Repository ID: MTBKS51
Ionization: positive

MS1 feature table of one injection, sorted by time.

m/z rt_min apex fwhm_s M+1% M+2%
664.119 1.51 1.2e2 5 27 -
158.963 1.51 6.8e1 25 - -
482.110 1.53 1.2e2 8 28 17
524.061 1.53 5.1e1 3 - -
542.065 1.53 4.2e1 6 - -
428.040 1.54 5.2e1 2 - -
123.056 1.54 3.8e1 5 - -
130.968 1.54 3.5e1 19 - -
307.077 1.57 3.9e1 4 - -
196.046 1.58 7.6e1 5 9 -
358.098 1.58 6.2e1 5 - -
158.005 1.60 3.6e1 4 - -
280.088 1.61 7.7e1 4 - -
304.045 1.62 6.2e1 10 - -
318.039 1.63 1.2e2 9 - -
360.043 1.63 3.5e1 6 - -
334.004 1.64 1.3e2 9 - -
413.961 1.65 5.5e1 10 - -
130.050 1.66 1.3e2 10 - -
292.083 1.66 3.7e1 4 - -
292.089 1.67 3.4e1 7 - -
298.013 1.69 6.5e1 6 - -
285.942 1.69 5.4e1 5 - -
228.009 1.69 4.6e1 6 - -
213.966 1.69 4.1e1 3 - -
228.967 1.70 1.2e2 7 - -
256.965 1.71 6.5e1 6 - -
277.033 1.73 4.7e1 9 - -
256.124 1.73 3.5e1 3 - -
502.116 1.75 6.4e1 4 - -
141.959 1.77 1.2e2 69 - -
270.096 1.80 7.0e1 3 - -
124.040 1.80 4.3e1 4 - -
278.565 1.81 3.5e1 6 - -
231.084 1.85 3.5e1 3 - -
470.106 1.85 6.4e1 4 - -
483.087 1.85 5.5e1 3 - -
186.957 1.85 3.3e1 13 - -
408.107 1.85 3.3e1 8 - -
467.112 1.86 6.1e1 3 - -
275.564 1.87 4.3e1 4 - -
538.130 1.88 1.1e2 3 42 -
482.091 1.88 9.6e1 5 - -
298.566 1.89 8.0e1 4 32 -
666.078 1.89 7.6e1 3 - -
409.088 1.89 5.5e1 4 - -
101.024 1.89 4.3e1 3 - -
243.044 1.89 3.3e1 5 - -
320.093 1.89 3.2e1 4 - -
136.078 1.90 6.0e1 4 14 -
166.070 1.91 6.6e1 4 - -
241.158 1.92 3.7e1 6 - -
130.968 1.93 6.5e1 28 - -
241.155 1.94 4.3e1 12 - -
160.077 1.97 4.2e1 4 - -
425.023 1.97 4.1e1 5 - -
210.063 1.98 1.2e2 3 - -
372.113 1.98 9.9e1 4 - -
138.091 2.01 6.7e1 4 8 -
147.048 2.04 9.7e1 3 - -
241.157 2.04 3.4e1 9 - -
130.008 2.06 3.4e1 13 - -
392.113 2.08 3.3e1 3 - -
158.003 2.15 8.4e1 28 - -
113.964 2.15 1.2e2 29 - -
145.933 2.16 3.2e1 6 - -
186.956 2.17 5.0e1 2 - -
128.951 2.18 6.7e1 4 - -
1144.124 2.21 1.1e2 6 - -
720.064 2.21 7.6e1 2 - -
1146.122 2.21 3.3e1 3 - -
801.029 2.21 3.2e1 3 - -
1467.178 2.21 1.1e2 2 - -
684.179 2.21 5.5e1 6 - -
1437.227 2.21 4.4e1 4 - -
932.068 2.21 4.1e1 6 - -
1866.265 2.22 1.1e2 3 - -
145.051 2.22 1.0e2 5 - -
1789.318 2.22 8.3e1 3 - -
1869.282 2.22 6.6e1 3 - -
1786.807 2.22 6.1e1 3 303 -
1747.832 2.22 5.8e1 3 - -
1517.185 2.22 5.7e1 5 - -
1641.773 2.22 5.4e1 3 - -
1828.289 2.22 5.3e1 2 - -
1599.777 2.22 5.2e1 3 - -
1746.311 2.22 5.2e1 2 106 -
1708.343 2.22 4.9e1 3 - -
1640.279 2.22 4.6e1 3 - -
1602.276 2.22 4.4e1 3 - -
785.066 2.22 4.3e1 5 - -
1561.798 2.22 4.3e1 3 - -
1870.261 2.22 3.9e1 4 - -
127.039 2.22 3.7e1 5 - -
1826.272 2.22 3.1e1 3 158 -
587.195 2.23 1.1e2 5 - -
750.120 2.23 6.7e1 3 - -
1333.310 2.23 6.4e1 3 - -
276.089 2.23 6.0e1 4 - -
1137.200 2.23 5.8e1 4 - -
